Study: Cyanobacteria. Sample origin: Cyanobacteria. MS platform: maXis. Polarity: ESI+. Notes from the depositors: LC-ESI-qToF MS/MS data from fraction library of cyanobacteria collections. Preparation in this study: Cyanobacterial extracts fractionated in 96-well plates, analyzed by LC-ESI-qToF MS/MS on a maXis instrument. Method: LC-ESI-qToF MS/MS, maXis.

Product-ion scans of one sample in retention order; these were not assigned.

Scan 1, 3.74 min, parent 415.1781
107.0880|33, 119.0859|100, 135.0786|33, 175.1138|12,
179.1145|16, 189.1729|15, 193.0786|15, 193.1201|13,
200.9701|14, 203.0768|14, 211.1276|12, 252.0867|14,
259.1384|13, 269.1505|15, 281.1349|13, 283.1693|17,
285.1345|12, 288.8893|11, 293.1248|12, 293.2066|14,
301.1703|11, 317.1770|17, 328.1609|22, 328.9774|12,
329.1831|13, 335.1770|11, 339.0783|14, 343.1865|14,
344.2156|12, 346.1340|14, 357.1581|13, 383.1843|33,
384.1904|15, 385.2305|12, 413.2622|23, 413.3224|12

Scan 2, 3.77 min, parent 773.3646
128.9550|8, 204.1045|9, 257.1375|8, 266.1382|9,
270.9699|8, 297.0895|9, 343.2234|8, 347.1972|8,
357.1996|14, 359.0180|8, 359.1764|10, 359.2190|13,
360.1838|8, 368.2025|8, 372.8555|7, 388.8825|10,
389.2077|8, 398.2007|8, 399.1978|13, 416.2097|8,
427.8867|7, 437.1915|100, 438.2013|25, 439.1371|9,
439.1992|21, 454.1895|10, 456.3163|8, 532.9304|8,
540.2350|8, 589.7839|7, 624.9604|9, 691.3427|9,
716.3127|8, 721.1291|12, 741.1407|7, 742.4466|7

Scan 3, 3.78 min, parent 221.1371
89.9346|32, 107.0861|32, 108.0518|26, 109.0978|30,
111.0818|27, 123.0802|29, 126.0929|26, 131.0837|26,
133.1014|49, 134.1117|32, 136.0866|32, 139.0055|27,
145.1029|46, 149.0951|30, 151.0717|27, 152.9728|34,
157.0599|36, 159.0710|27, 161.0620|30, 161.0965|53,
161.1314|100, 162.9759|26, 165.0947|29, 172.1099|32,
175.1141|36, 177.0519|29, 180.1013|35, 180.9835|26,
182.9803|28, 185.1327|67, 188.1075|29, 196.9602|28,
199.1020|34, 203.1382|38, 219.0999|28, 219.1287|29

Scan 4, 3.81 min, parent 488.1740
107.0860|44, 147.1201|51, 149.0220|42, 159.1260|42,
170.1085|44, 171.0830|42, 217.1307|42, 221.0502|47,
228.2064|41, 232.1090|38, 233.1285|40, 238.1800|52,
251.1874|38, 292.1883|72, 293.1625|38, 294.1103|38,
297.1136|42, 321.1747|38, 336.2507|100, 337.1908|42,
337.2563|57, 357.1433|40, 358.2571|43, 379.8647|42,
395.2052|40, 397.2605|57, 410.1801|42, 411.0912|45,
413.2720|48, 413.3128|42, 424.9084|42, 425.2624|66,
451.2393|45, 468.3068|50, 469.3579|44, 486.2526|46

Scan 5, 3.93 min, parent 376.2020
95.0815|51, 99.0248|74, 118.0486|49, 119.0959|42,
151.0520|42, 156.0482|40, 157.0522|53, 159.0808|60,
163.1160|54, 169.1005|45, 173.1370|45, 175.1086|50,
189.0718|72, 193.0261|52, 202.8954|40, 230.8890|41,
239.2188|45, 241.1181|65, 245.1354|44, 255.1696|45,
279.1794|57, 286.1501|51, 297.1813|53, 299.1678|46,
300.1665|85, 315.1995|42, 319.2354|43, 326.1939|47,
328.1949|42, 336.1539|46, 342.1775|45, 344.2022|100,
358.2171|58, 359.2216|42, 374.1993|70, 374.2233|80

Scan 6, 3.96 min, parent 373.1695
97.0079|43, 99.0249|35, 103.0504|33, 109.0342|45,
116.0469|32, 117.0715|36, 119.0820|34, 147.0816|52,
152.0636|51, 164.0525|43, 170.1089|33, 173.1266|34,
176.0657|55, 177.1259|35, 186.0339|37, 193.0843|33,
197.1360|38, 205.1178|43, 205.1377|52, 205.9735|37,
229.1632|35, 233.1073|40, 234.8892|33, 246.1771|37,
260.1966|33, 273.1804|39, 276.2024|37, 297.1823|35,
303.1488|39, 311.1929|62, 331.9361|47, 343.6624|34,
344.2037|100, 346.2083|37, 352.1715|39, 358.2200|53

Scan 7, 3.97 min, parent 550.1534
108.0853|4, 138.0967|4, 144.9793|4, 147.1167|4,
162.0860|4, 165.1226|6, 177.0119|3, 211.1536|4,
216.1397|4, 222.9413|4, 228.1965|5, 260.1419|4,
290.2107|4, 300.9150|4, 309.2304|4, 318.1983|4,
336.2539|100, 337.2570|19, 346.1785|4, 357.8692|4,
358.2364|26, 359.2394|10, 360.2453|4, 376.2232|4,
392.2252|8, 393.2220|9, 399.1382|4, 399.2177|4,
407.2237|4, 416.2409|7, 427.2161|4, 438.2317|10,
471.1971|5, 487.2751|4, 548.2692|4, 548.3397|4

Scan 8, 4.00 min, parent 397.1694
115.0651|59, 157.1044|53, 159.0129|57, 163.0777|44,
165.0680|44, 165.0961|100, 181.0794|43, 183.0687|68,
187.1097|51, 195.1157|49, 199.0679|63, 199.1493|46,
200.0769|42, 205.0804|42, 208.1087|48, 213.0861|46,
234.0922|45, 236.1758|42, 248.1127|62, 251.1776|45,
256.1364|45, 259.1702|91, 264.9221|43, 290.9962|60,
295.2198|43, 303.0547|54, 309.1776|48, 317.2119|45,
318.2193|57, 319.2156|99, 349.1383|47, 350.1651|57,
370.1211|47, 381.3391|43, 381.9843|49, 395.2287|87

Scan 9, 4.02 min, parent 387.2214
133.1088|20, 149.0233|43, 175.1086|22, 181.0876|22,
192.0984|18, 194.0363|26, 214.0952|20, 227.1437|19,
241.2015|19, 250.1037|20, 260.9254|21, 275.1187|18,
288.9163|21, 291.9645|19, 300.1975|21, 301.2152|19,
308.9645|20, 321.1471|27, 323.2040|18, 327.1900|20,
327.2287|100, 328.2306|21, 337.2088|23, 343.1570|20,
361.9265|19, 366.2161|19, 367.2105|23, 369.1747|23,
370.2351|28, 371.1760|34, 371.2356|18, 372.2295|25,
384.1712|19, 384.9690|22, 385.1809|32, 385.2483|18

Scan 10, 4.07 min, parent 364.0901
107.0511|8, 107.0791|11, 111.0231|6, 140.0514|11,
158.9706|7, 163.1416|6, 165.0607|7, 165.1502|6,
176.0289|6, 186.1307|10, 205.1207|6, 208.1035|7,
219.0671|9, 229.1212|7, 238.1372|6, 246.1460|7,
253.0863|9, 269.0938|7, 271.1308|6, 273.1855|6,
275.1224|7, 280.9877|8, 284.1236|100, 284.2119|6,
285.1265|26, 286.1198|33, 287.1218|6, 289.1705|6,
303.0243|6, 314.2086|8, 320.7128|6, 341.1262|7,
348.2253|8, 349.2173|8, 361.2385|6, 362.2527|7

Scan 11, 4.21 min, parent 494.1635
149.0609|64, 165.0938|64, 173.0795|48, 187.1019|48,
198.1037|68, 199.1103|66, 204.1273|53, 210.9977|55,
220.9389|70, 223.2030|51, 232.0969|57, 247.1957|57,
255.1475|49, 257.0419|68, 286.1233|61, 287.8658|52,
288.9303|78, 300.2460|53, 301.1395|49, 311.1823|55,
327.1867|55, 331.2260|51, 345.2243|66, 357.0494|51,
360.2543|100, 361.2546|48, 371.2133|54, 377.1554|57,
382.0705|74, 382.2334|75, 386.2546|55, 390.8941|53,
397.2142|65, 401.2439|49, 450.1569|59, 492.2257|98

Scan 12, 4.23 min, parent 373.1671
105.0697|33, 116.0539|37, 125.0406|33, 132.0921|31,
140.0536|31, 143.0788|32, 150.0414|39, 150.8052|31,
164.1086|32, 168.0467|30, 172.9120|31, 177.0835|34,
190.0690|36, 193.0801|100, 203.1053|42, 207.0742|31,
215.1076|33, 231.1794|30, 232.1393|39, 245.1044|29,
247.8374|34, 275.1981|31, 282.1994|33, 284.0741|31,
304.9909|30, 315.0196|33, 329.1680|34, 330.1696|35,
334.0963|31, 344.2052|31, 345.2175|31, 347.2506|29,
355.0897|37, 357.2014|48, 371.1826|31, 371.2171|31

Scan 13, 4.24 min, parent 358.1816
147.0035|14, 149.0562|33, 159.1312|14, 163.1532|16,
163.9915|16, 166.9962|13, 168.1087|13, 173.1294|13,
189.1266|14, 199.1483|14, 202.1596|15, 212.9211|14,
215.0981|21, 219.1437|18, 220.9351|15, 229.1241|13,
237.1313|18, 242.1328|17, 247.1302|14, 249.2207|15,
251.0930|16, 258.1597|16, 270.9637|16, 277.2219|17,
279.2429|13, 283.1529|15, 283.9938|14, 311.2387|14,
321.1939|14, 325.1755|100, 326.1844|17, 327.1879|14,
334.1656|17, 339.1916|13, 340.2046|15, 343.1907|22

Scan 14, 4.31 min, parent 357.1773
121.0638|16, 133.0285|15, 143.0882|15, 157.0971|14,
163.1185|16, 173.1003|18, 187.0693|13, 214.0931|16,
215.0997|24, 216.1174|16, 218.9461|13, 222.1133|19,
225.0912|14, 225.1211|15, 230.9555|16, 239.1604|15,
245.1471|17, 267.1712|14, 273.1456|14, 277.1354|26,
283.0990|14, 285.1767|14, 285.2253|15, 288.9207|13,
292.1719|15, 299.1943|49, 325.1756|100, 326.1776|31,
339.1897|26, 340.1951|20, 342.2131|31, 343.2126|20,
354.9201|17, 355.1860|24, 355.2461|19, 355.2919|21

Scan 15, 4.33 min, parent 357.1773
152.0857|14, 157.1047|13, 158.0462|15, 159.1161|13,
175.0429|13, 175.1456|14, 176.9856|13, 198.1061|15,
215.1043|34, 227.1138|14, 269.1490|13, 270.1564|22,
275.9875|14, 281.2211|17, 285.1476|15, 285.1888|16,
298.1846|13, 299.1703|14, 299.1983|22, 300.2012|16,
303.1280|14, 303.2285|22, 313.2107|17, 325.1787|100,
325.2643|15, 326.1848|39, 327.1975|27, 339.1891|16,
340.1973|13, 341.2084|16, 342.2173|16, 343.2237|15,
343.7990|16, 348.1211|16, 355.1903|23, 355.2449|14

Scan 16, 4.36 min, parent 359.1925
105.9567|11, 106.0734|11, 157.0648|13, 161.1326|12,
189.1157|12, 205.1187|17, 211.1196|13, 214.0996|11,
215.1062|37, 216.1527|15, 221.9416|14, 229.1210|12,
240.9577|13, 243.1026|12, 252.0845|14, 259.1355|11,
260.1710|19, 263.1640|12, 264.9680|13, 270.1662|13,
272.1701|12, 283.2399|14, 289.1414|13, 299.1967|48,
301.0498|14, 325.1777|72, 326.1787|19, 327.1527|14,
327.1931|23, 339.1974|26, 340.1917|17, 341.2060|35,
342.2137|17, 343.2495|12, 356.1628|12, 357.2043|100

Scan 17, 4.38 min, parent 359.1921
97.9666|14, 135.0765|15, 143.9938|12, 150.0975|17,
161.1301|14, 174.1229|12, 175.0727|14, 207.0972|16,
213.0894|14, 215.0689|12, 225.9789|13, 231.8636|16,
244.1367|15, 249.1452|16, 257.1546|10, 258.1468|12,
268.1414|12, 270.1571|26, 285.1803|16, 286.1786|15,
296.1440|13, 299.1577|15, 299.1923|11, 314.2186|12,
321.1902|14, 321.2687|14, 325.1809|57, 326.1813|14,
327.1909|21, 333.9800|16, 339.2069|15, 341.2061|12,
342.2151|14, 343.2237|12, 357.0307|13, 357.2025|100

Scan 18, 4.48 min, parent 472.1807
119.0821|22, 136.0518|20, 147.1218|20, 153.0590|23,
179.0733|26, 181.0478|25, 192.0822|19, 193.0882|19,
200.1168|19, 214.1480|23, 232.0516|19, 258.1566|19,
265.9560|19, 275.1224|22, 305.1510|19, 320.2534|24,
326.1945|27, 332.2300|25, 351.1794|20, 352.2427|21,
354.6890|21, 358.2274|33, 360.2334|21, 360.8416|21,
368.3519|23, 374.2035|33, 389.2694|23, 392.2230|100,
393.2312|31, 394.6560|19, 410.1241|23, 411.2127|23,
447.9114|19, 454.2538|26, 470.2001|48, 470.3719|21

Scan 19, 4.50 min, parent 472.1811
121.1053|20, 126.0861|18, 151.1131|17, 163.1059|15,
174.0650|21, 178.0685|19, 210.1084|20, 213.1648|20,
226.9098|18, 226.9458|15, 229.0878|17, 232.9341|20,
239.1727|18, 241.0317|15, 246.1801|15, 266.9405|18,
273.1457|20, 277.0725|20, 288.8725|18, 332.2043|17,
356.1963|19, 360.8828|18, 374.2129|21, 388.2316|18,
389.2659|39, 392.2213|100, 393.2252|71, 396.2420|20,
403.2508|17, 413.2925|16, 426.6571|17, 428.9780|18,
429.2047|19, 469.3190|20, 470.2046|18, 470.3892|16

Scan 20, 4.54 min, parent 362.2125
115.1079|10, 128.0530|10, 135.1111|8, 138.0407|8,
139.0453|10, 151.0545|7, 151.1181|10, 152.0489|7,
157.1009|8, 158.9655|7, 161.1326|7, 165.0529|8,
169.0929|8, 196.1345|10, 203.0685|8, 211.1046|7,
222.1342|8, 239.1821|11, 241.9810|8, 248.1162|7,
254.2775|7, 277.1455|7, 285.2328|7, 286.3044|5,
289.1703|9, 297.8892|10, 303.2319|7, 306.9537|11,
311.2104|7, 323.2043|8, 330.2166|7, 331.2333|7,
359.2188|6, 360.2363|100

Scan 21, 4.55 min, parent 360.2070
60.9754|71, 99.0071|52, 119.0920|74, 124.0193|58,
138.0338|48, 147.1386|73, 148.1156|56, 150.0952|56,
157.0998|45, 159.1136|51, 166.0642|47, 179.1627|54,
187.0748|48, 207.1001|48, 227.1349|51, 229.9259|65,
230.1643|58, 242.1304|52, 246.8644|49, 254.1540|51,
255.1350|65, 257.1888|47, 258.1309|48, 271.1624|47,
275.0531|49, 278.9172|49, 282.9688|62, 287.2351|65,
299.1268|48, 299.1956|58, 327.1905|50, 328.2117|47,
331.1430|47, 357.2044|97, 358.2037|100, 358.2649|59

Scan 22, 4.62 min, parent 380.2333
97.1021|22, 101.0426|24, 109.1028|22, 113.0405|27,
121.0660|21, 125.0273|23, 136.1074|22, 139.0594|24,
140.0527|21, 142.0702|22, 145.1075|30, 147.1145|22,
151.1108|22, 156.1387|25, 159.1161|25, 166.1668|21,
167.0887|20, 176.1518|23, 209.0430|24, 213.1505|25,
217.1543|24, 227.1471|100, 238.1372|29, 256.0033|23,
264.1785|25, 268.2197|21, 273.1833|25, 283.1562|21,
285.2155|41, 296.1646|22, 302.1245|28, 322.1181|22,
334.2274|24, 352.2316|35, 353.2315|27, 372.2377|23

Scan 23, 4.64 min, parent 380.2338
100.0233|76, 105.0698|53, 107.0717|51, 108.0798|55,
109.1033|78, 115.0558|59, 140.0513|62, 143.0884|68,
154.1390|62, 155.0840|68, 156.0915|53, 157.8588|70,
159.1212|70, 175.1589|54, 182.1040|53, 188.1103|58,
199.1133|53, 227.1430|77, 227.1859|55, 232.9284|53,
235.0648|51, 257.2336|61, 258.2940|68, 260.2546|62,
267.1067|55, 269.0416|53, 286.2292|97, 299.1304|51,
314.8892|88, 315.2141|51, 322.1789|54, 351.1570|59,
357.0873|72, 364.1789|58, 377.2368|100, 377.2832|64

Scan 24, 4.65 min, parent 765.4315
153.0024|5, 164.0323|8, 171.0779|5, 222.0603|5,
253.1591|5, 268.2101|6, 276.2159|7, 299.1923|5,
325.2151|19, 326.2238|5, 327.2338|14, 348.1065|7,
356.2382|9, 358.1973|6, 361.2273|5, 365.9008|5,
383.2579|8, 384.1698|8, 384.2244|5, 385.2334|100,
385.2986|9, 386.2388|29, 387.1862|5, 387.2490|16,
391.2407|6, 401.2315|12, 402.2235|10, 403.1275|6,
403.2419|17, 405.2434|9, 406.2413|8, 406.2934|8,
424.9047|5, 443.7694|5, 690.0419|6, 734.8723|5

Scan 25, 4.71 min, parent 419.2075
145.0637|28, 147.0401|26, 149.0250|37, 162.0613|23,
179.0646|22, 189.0889|22, 191.0685|21, 235.1263|26,
251.8508|21, 253.1565|23, 269.1858|22, 273.9396|26,
275.1634|34, 301.1715|24, 304.1668|53, 315.1920|22,
321.1730|21, 329.2072|28, 338.2083|28, 341.2080|52,
342.2113|34, 343.1868|29, 343.2214|44, 357.1934|22,
359.2217|33, 360.2152|21, 361.2031|33, 373.1911|28,
377.1295|21, 386.2503|40, 387.2418|23, 401.1654|22,
401.2294|91, 402.2276|22, 403.2107|32, 417.2231|100

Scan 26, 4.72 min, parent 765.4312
128.9555|6, 131.1039|7, 160.1194|8, 161.0649|7,
233.1111|7, 285.2108|9, 317.1711|7, 318.1924|8,
325.2097|8, 327.2230|8, 341.2077|7, 349.2738|8,
356.2164|6, 371.2413|9, 374.2142|7, 380.2151|8,
385.2349|100, 386.2376|33, 387.2424|15, 388.2521|13,
401.2272|18, 402.2313|15, 403.2424|16, 404.2521|14,
407.2212|7, 413.2737|8, 414.8607|7, 419.2202|7,
424.9097|7, 452.1075|8, 458.0451|8, 489.2420|8,
596.9246|9, 672.0120|7, 702.4113|7, 747.1677|7

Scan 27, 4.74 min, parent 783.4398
163.1069|19, 199.1445|7, 202.1713|7, 203.1456|7,
229.1607|7, 261.1481|7, 261.1813|9, 267.2664|7,
284.2110|7, 285.2206|10, 286.1880|7, 312.2123|6,
314.2263|7, 325.2159|13, 327.2278|17, 341.0992|9,
341.2135|10, 343.2249|27, 385.2346|34, 386.2441|15,
401.2291|41, 402.2328|14, 403.1892|11, 403.2452|100,
404.1948|7, 404.2512|39, 405.2439|12, 416.2232|7,
419.2366|20, 419.9658|7, 420.2090|12, 420.2419|13,
422.1481|11, 424.1541|7, 763.4062|7, 781.4828|28

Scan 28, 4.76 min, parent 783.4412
163.1072|3, 171.1224|4, 185.1340|4, 239.1425|3,
243.1713|3, 285.2179|3, 289.1844|3, 299.1960|4,
325.2119|6, 327.2290|4, 327.2737|3, 343.2194|9,
344.1884|2, 358.2387|3, 369.2003|5, 370.2066|4,
371.2255|4, 373.2307|3, 384.2170|3, 385.2365|20,
386.2357|8, 387.2492|6, 393.2704|3, 399.1810|3,
399.2256|4, 401.2311|26, 402.2356|9, 403.2025|4,
403.2462|100, 403.3064|4, 404.2495|37, 405.2494|7,
419.2403|18, 420.2448|7, 421.2558|3, 781.4836|14

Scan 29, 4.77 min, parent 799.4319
144.1496|12, 158.0165|10, 180.0909|10, 258.1664|10,
268.1224|10, 272.3216|12, 275.1607|15, 285.1454|11,
313.1740|10, 313.2113|10, 314.2262|10, 329.2021|9,
331.1864|10, 343.2235|11, 344.2292|11, 359.2387|10,
360.7438|9, 365.1595|11, 385.2320|33, 387.2140|12,
394.7829|9, 401.2317|61, 402.2298|14, 403.2501|22,
414.2486|10, 416.2310|10, 417.2125|14, 419.2432|100,
420.2444|18, 432.2075|11, 438.2548|11, 488.0628|9,
528.2162|10, 536.1977|10, 690.4816|10, 759.8698|10

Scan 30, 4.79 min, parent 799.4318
147.1146|13, 205.1237|11, 206.1279|11, 208.1093|11,
258.1534|10, 268.1823|10, 294.2847|11, 300.1778|10,
304.1614|10, 313.2180|10, 315.1859|11, 326.7841|12,
327.2014|11, 331.1908|12, 341.2104|17, 343.2177|19,
355.0376|10, 355.2288|10, 374.2404|10, 385.2352|14,
386.2431|15, 387.2427|10, 401.2301|66, 403.2480|21,
405.4277|10, 413.1192|10, 417.2280|11, 418.2321|17,
419.2368|100, 420.2359|56, 435.2193|16, 448.2147|10,
461.2817|16, 501.7606|14, 524.9970|10, 576.8832|10
